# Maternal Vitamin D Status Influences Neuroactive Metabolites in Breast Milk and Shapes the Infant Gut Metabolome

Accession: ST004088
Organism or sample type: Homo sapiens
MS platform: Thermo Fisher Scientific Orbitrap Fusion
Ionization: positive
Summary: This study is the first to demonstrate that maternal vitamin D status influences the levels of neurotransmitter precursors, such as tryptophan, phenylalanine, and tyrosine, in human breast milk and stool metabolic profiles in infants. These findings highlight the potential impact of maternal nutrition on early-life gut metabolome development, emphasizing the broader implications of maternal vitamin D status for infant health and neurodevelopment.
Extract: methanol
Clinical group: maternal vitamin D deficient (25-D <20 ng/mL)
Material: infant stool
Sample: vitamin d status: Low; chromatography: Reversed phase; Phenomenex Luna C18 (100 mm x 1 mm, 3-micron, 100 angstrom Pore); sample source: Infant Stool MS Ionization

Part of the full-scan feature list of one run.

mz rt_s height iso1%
165.9829 1572 1.5e4 -
141.9833 1574 9.6e4 -
547.4386 1574 2.6e4 -
147.0652 1576 7.3e4 -
371.3008 1576 7.0e4 20
371.2614 1576 1.5e4 -
434.3002 1577 1.4e4 -
371.3034 1578 3.1e4 -
209.0130 1579 2.3e4 -
403.2477 1579 1.8e4 24
112.0180 1581 1.2e5 -
147.0652 1581 6.8e4 -
146.9803 1582 7.3e4 -
522.5966 1582 4.3e4 -
147.0652 1583 6.8e4 -
379.7393 1585 2.2e4 -
167.9864 1585 2.0e4 -
112.0180 1585 1.2e5 -
523.5999 1586 1.5e4 -
147.0652 1589 7.2e4 -
371.3007 1589 5.2e4 -
380.2360 1590 2.4e4 -
391.7851 1590 1.7e4 -
407.2787 1591 1.6e4 -
371.3009 1592 4.8e4 -
314.2689 1592 3.9e4 -
434.3010 1592 1.7e4 -
379.2382 1592 4.5e4 -
141.9833 1593 8.8e4 -
115.9641 1593 4.2e4 -
352.3210 1594 2.1e4 -
112.0180 1594 1.1e5 -
411.7969 1594 2.4e4 -
100.5100 1597 5.2e4 -
434.3008 1597 1.9e4 -
112.0180 1600 1.2e5 -
129.0546 1600 8.2e4 -
141.9833 1602 8.2e4 -
112.0180 1603 1.1e5 -
141.9833 1604 7.9e4 -
147.0652 1604 5.8e4 -
114.0914 1604 4.0e4 -
147.9311 1606 6.5e4 -
147.0652 1607 6.2e4 -
326.3053 1607 2.8e4 -
482.4047 1607 2.4e4 20
434.3009 1607 2.0e4 -
370.3137 1607 1.5e4 -
526.4308 1607 1.4e4 32
112.0180 1610 1.1e5 -
371.3009 1610 4.1e4 21
547.4386 1610 3.2e4 48
443.3340 1610 2.6e4 34
475.3993 1610 2.5e4 -
141.9833 1610 8.5e4 7
173.0784 1610 3.4e4 10
147.0652 1611 5.9e4 -
438.3786 1611 1.9e4 -
421.3521 1611 1.7e4 34
146.9803 1611 8.2e4 -
112.0181 1613 1.1e5 -
112.0180 1614 1.0e5 -
141.9833 1614 7.3e4 -
146.9803 1614 7.9e4 -
377.3257 1615 3.4e4 -
311.2944 1616 9.2e4 22
355.2820 1616 3.5e4 20
399.3080 1616 2.8e4 24
394.3525 1616 2.8e4 -
367.1893 1616 2.4e4 21
350.3265 1616 2.0e4 -
112.0180 1617 1.1e5 -
146.9803 1620 8.2e4 -
371.3003 1620 3.3e4 28
129.0546 1622 8.5e4 -
147.0652 1622 5.6e4 -
547.4386 1622 4.2e4 -
434.3007 1622 2.3e4 -
437.2354 1622 1.8e4 -
149.9308 1622 5.9e4 -
112.0180 1624 1.0e5 -
141.9833 1624 8.0e4 -
234.0972 1626 1.5e4 -
550.6280 1627 7.6e4 41
162.0761 1628 7.4e4 -
146.9803 1629 8.0e4 -
147.9311 1631 5.8e4 -
371.3282 1631 5.4e4 -
256.2635 1632 7.8e4 17
141.9833 1632 7.5e4 -
619.4798 1632 3.0e4 38
434.3010 1632 2.2e4 -
427.2452 1632 1.8e4 32
149.9308 1633 6.4e4 -
112.0180 1634 1.0e5 -
311.2944 1635 1.1e5 -
141.9833 1635 7.7e4 -
129.0546 1635 6.7e4 -
312.2978 1637 2.2e4 -
371.3287 1639 5.7e4 -
563.2646 1639 3.7e4 39
639.5551 1639 2.5e4 -
282.1363 1640 2.3e4 39
371.3327 1640 2.2e4 -
552.4018 1641 2.1e4 -
129.0546 1644 5.5e4 -
146.9803 1645 8.7e4 -
617.4801 1646 2.0e4 -
112.0180 1647 1.0e5 -
162.0761 1647 7.6e4 -
200.9724 1648 1.7e4 -
141.9833 1650 7.0e4 -
531.4075 1650 2.9e4 -
483.4404 1650 1.6e4 30
573.4542 1650 1.4e4 42
146.9803 1652 9.4e4 -
166.0975 1652 1.8e4 -
217.1046 1652 7.2e4 -
380.3157 1652 4.6e4 25
228.1958 1652 3.3e4 -
207.1240 1652 2.9e4 -
146.9803 1655 8.9e4 -
147.0652 1657 4.0e4 -
547.4389 1658 5.4e4 38
147.0652 1658 4.1e4 -
503.4308 1658 1.5e4 -
160.0969 1659 2.1e4 -
112.0180 1659 8.9e4 -
282.2791 1663 1.2e5 -
283.2825 1666 2.6e4 9
188.9577 1666 7.7e4 7
207.0175 1668 4.0e4 -
146.9803 1669 9.7e4 -
380.3158 1669 3.7e4 22
147.0652 1669 3.5e4 -
550.6282 1669 2.2e4 -
112.0180 1669 8.3e4 -
100.5100 1669 3.6e4 -
637.3046 1673 3.3e4 36
147.0652 1673 3.1e4 -
371.2970 1675 1.7e4 -
146.9803 1675 9.1e4 -
146.9803 1677 8.9e4 -
371.3000 1677 1.9e4 -
174.0761 1677 1.6e4 -
129.0546 1678 4.3e4 -
604.4856 1679 5.6e4 19
537.5351 1679 4.3e4 -
577.3950 1679 3.0e4 -
639.5553 1679 2.6e4 65
434.3008 1679 2.4e4 -
617.4801 1679 2.3e4 -
641.5708 1679 1.9e4 -
573.4543 1679 1.5e4 -
139.9879 1679 1.3e5 -
146.9803 1679 8.9e4 -
190.9573 1680 7.2e4 -
149.9308 1680 6.2e4 -
371.3005 1682 1.9e4 -
139.9879 1684 1.1e5 -
146.9803 1685 9.5e4 -
112.0180 1685 7.0e4 -
139.9879 1685 1.3e5 -
162.0761 1685 7.6e4 9
643.5867 1686 6.6e4 -
547.4389 1686 5.9e4 42
394.3315 1686 4.9e4 25
428.3158 1686 4.6e4 -
129.0546 1686 3.4e4 -
531.4077 1686 3.2e4 -
147.0652 1686 2.8e4 -
577.3950 1686 2.8e4 42
434.3013 1686 2.7e4 -
494.3603 1686 2.3e4 33
354.3366 1686 1.6e4 37
425.2872 1686 1.5e4 26
615.4645 1686 1.4e4 -
371.3006 1687 2.1e4 -
603.4821 1691 1.3e5 54
129.0546 1691 3.2e4 -
639.5554 1691 3.0e4 -
457.3498 1691 2.2e4 29
483.4406 1691 2.2e4 -
337.1672 1691 2.0e4 -
573.4543 1691 1.8e4 -
605.4260 1691 1.6e4 -
644.5894 1693 3.9e4 21
475.3996 1693 3.6e4 -
391.3418 1693 2.9e4 23
146.9803 1693 9.2e4 -
371.3006 1694 2.0e4 -
413.3237 1694 1.9e4 -
563.4666 1694 1.8e4 -
144.0655 1694 2.3e4 -
112.0182 1695 5.3e4 -
174.0761 1695 1.5e4 -
112.0180 1696 6.6e4 -
114.0914 1696 3.3e4 -
434.3016 1696 1.9e4 -
163.1329 1696 1.6e4 -
146.9803 1696 9.2e4 -
371.3010 1700 2.0e4 -
146.9803 1700 9.4e4 -
139.9879 1700 1.2e5 -
537.5351 1700 5.2e4 42
141.9833 1700 4.9e4 6
595.4054 1700 2.7e4 -
615.4645 1700 2.1e4 -
391.2033 1700 1.7e4 -
629.5168 1700 1.6e4 -
641.5709 1701 3.3e4 44
563.4665 1701 2.9e4 -
550.6282 1701 2.5e4 46
533.3868 1701 1.9e4 -
532.4103 1701 1.5e4 -
538.4227 1701 1.5e4 -
146.9803 1704 1.1e5 -
139.9879 1704 1.2e5 -
371.3007 1704 1.8e4 -
356.3159 1705 8.7e4 20
394.3315 1705 4.1e4 -
603.4921 1706 1.1e5 -
604.4854 1706 8.4e4 -
617.4803 1706 3.5e4 -
639.5555 1706 3.4e4 -
349.1833 1706 3.1e4 -
428.3158 1706 2.6e4 37
483.4406 1706 2.0e4 -
305.1571 1707 4.3e4 -
339.3451 1707 3.6e4 -
174.0761 1707 1.6e4 -
547.4389 1709 7.7e4 -
111.0205 1709 7.8e4 -
643.5867 1711 8.4e4 49
531.4077 1711 4.4e4 -
475.3995 1711 2.8e4 34
503.4308 1711 1.5e4 34
139.9879 1711 9.2e4 -
371.3010 1711 1.4e4 -
548.4414 1714 3.1e4 -
100.5100 1714 2.4e4 -
577.3951 1715 3.3e4 -
573.4544 1715 2.0e4 -
605.4261 1715 1.9e4 -
640.5584 1715 1.5e4 -
146.9803 1718 1.1e5 -
371.3010 1718 2.2e4 -
129.0546 1718 2.1e4 -
573.4544 1718 2.1e4 -
563.4667 1718 2.0e4 -
147.0652 1718 1.9e4 -
138.0174 1718 1.6e4 -
139.9879 1719 7.8e4 -
146.9803 1720 1.1e5 -
328.3210 1722 9.9e4 26
139.9879 1723 8.7e4 -
121.9662 1724 3.3e4 -
129.0546 1724 2.0e4 -
100.5101 1728 2.2e4 -
129.0546 1728 2.0e4 -
160.0968 1728 1.8e4 -
146.9803 1729 1.0e5 -
338.3417 1729 8.7e4 -
643.5867 1729 7.3e4 54
547.4389 1729 4.6e4 33
382.3315 1729 3.6e4 29
577.3948 1729 2.8e4 -
537.5351 1729 2.4e4 36
550.6281 1729 2.3e4 -
617.4803 1729 2.1e4 53
595.4056 1729 1.8e4 -
639.5555 1729 1.8e4 -
475.3996 1729 1.8e4 -
573.4544 1729 1.6e4 -
182.0093 1729 2.1e4 -
139.9879 1734 1.0e5 -
434.3012 1734 4.5e4 -
129.0547 1734 2.2e4 -
146.9803 1735 1.1e5 -
112.0180 1735 5.7e4 -
118.0863 1735 1.5e4 -
146.9803 1737 9.0e4 -
111.0203 1741 1.2e5 -
146.9803 1741 1.1e5 -
207.1241 1741 3.4e4 11
121.9662 1741 3.4e4 -
382.3315 1741 2.0e4 -
123.9644 1741 1.8e4 -
146.9803 1744 1.1e5 -
139.9879 1744 1.0e5 -
370.3316 1744 4.0e4 -
404.3159 1744 2.4e4 -
111.0203 1744 1.1e5 -
129.0547 1744 1.8e4 -
112.0180 1745 5.7e4 -
160.0969 1745 1.5e4 -
100.5100 1745 2.5e4 -
603.4824 1750 1.0e5 -
603.4923 1750 7.8e4 -
644.5897 1750 4.3e4 25
617.4806 1750 2.9e4 -
577.3953 1750 2.9e4 -
605.4262 1750 1.9e4 32
475.3996 1750 1.8e4 -
615.4648 1750 1.6e4 -
349.1833 1752 4.5e4 16
617.3873 1752 2.4e4 -
283.2632 1754 2.1e4 -
416.3734 1755 7.8e4 35
641.4781 1755 3.6e4 51
547.4390 1755 3.3e4 44
409.2715 1755 3.2e4 -
388.3422 1755 2.5e4 29
395.2204 1755 2.0e4 33
561.4490 1755 1.8e4 36
587.4643 1755 1.5e4 47
184.9856 1756 2.9e4 -
132.1020 1756 1.8e4 -
174.0761 1757 1.5e4 -
160.0969 1759 1.5e4 -
139.9879 1761 1.1e5 -
641.5710 1761 1.8e4 -
129.0546 1761 1.4e4 -
141.9833 1762 4.6e4 -
621.4330 1762 2.6e4 -
396.3471 1764 2.7e4 -
430.3316 1764 2.1e4 -
146.9803 1764 1.0e5 -
100.5100 1765 2.7e4 -
146.9803 1766 1.1e5 -
139.9879 1768 1.2e5 -
531.4077 1768 2.7e4 -
643.5867 1770 8.6e4 -
604.4858 1770 3.8e4 -
121.9662 1770 3.2e4 -
393.2095 1770 2.5e4 -
550.6282 1770 2.3e4 -
339.3451 1770 2.0e4 -
129.0546 1770 1.5e4 -
409.2714 1770 3.1e4 26
331.2092 1770 1.8e4 -
147.9311 1771 5.8e4 -
111.5220 1771 1.7e4 -
146.9803 1772 9.2e4 -
112.0180 1772 6.1e4 -
641.4783 1774 3.3e4 -
121.9662 1774 2.9e4 -
416.3735 1774 2.5e4 -
617.3872 1774 1.7e4 -
559.4330 1774 1.5e4 -
139.9879 1778 1.1e5 -
434.3013 1778 5.8e4 -
568.5660 1778 2.0e4 41
146.9803 1778 8.8e4 -
112.0180 1780 6.4e4 -
284.2948 1780 2.1e4 24
158.1540 1780 1.5e4 -
132.1020 1780 1.5e4 -
162.0761 1781 9.2e4 -
188.9577 1781 8.3e4 -
100.5100 1781 3.4e4 -
146.9803 1782 1.2e5 -
114.0914 1782 2.7e4 -
125.0903 1782 2.2e4 -
129.0546 1784 1.4e4 -
139.9879 1785 1.1e5 -
123.9644 1787 1.9e4 -
100.5101 1790 2.9e4 -
141.9833 1791 4.9e4 -
641.4780 1791 2.7e4 -
380.2094 1791 1.8e4 26
112.0180 1792 7.3e4 -
121.9662 1793 3.5e4 -
144.0655 1794 2.2e4 -
132.1020 1794 1.8e4 -
195.0877 1794 1.7e4 -
174.0761 1794 1.6e4 -
147.9311 1794 5.6e4 -
100.5100 1794 3.3e4 -
111.5220 1794 2.2e4 -
115.9641 1794 1.6e4 -
113.0168 1794 1.5e4 -
112.0180 1795 8.0e4 -
639.5554 1797 2.6e4 -
621.4329 1797 2.6e4 41
617.4802 1797 1.8e4 -
641.5712 1797 1.7e4 -
605.4261 1797 1.4e4 50
310.3104 1797 1.1e5 21
338.3417 1797 8.5e4 23
644.5897 1797 3.7e4 -
531.4078 1797 2.1e4 -
437.2357 1797 2.1e4 -
115.9641 1797 1.7e4 -
340.3574 1797 1.5e4 -
146.9803 1798 9.6e4 -
137.0249 1799 3.1e4 -
139.9879 1800 1.1e5 -
147.9311 1803 6.1e4 -
100.5100 1803 3.4e4 -
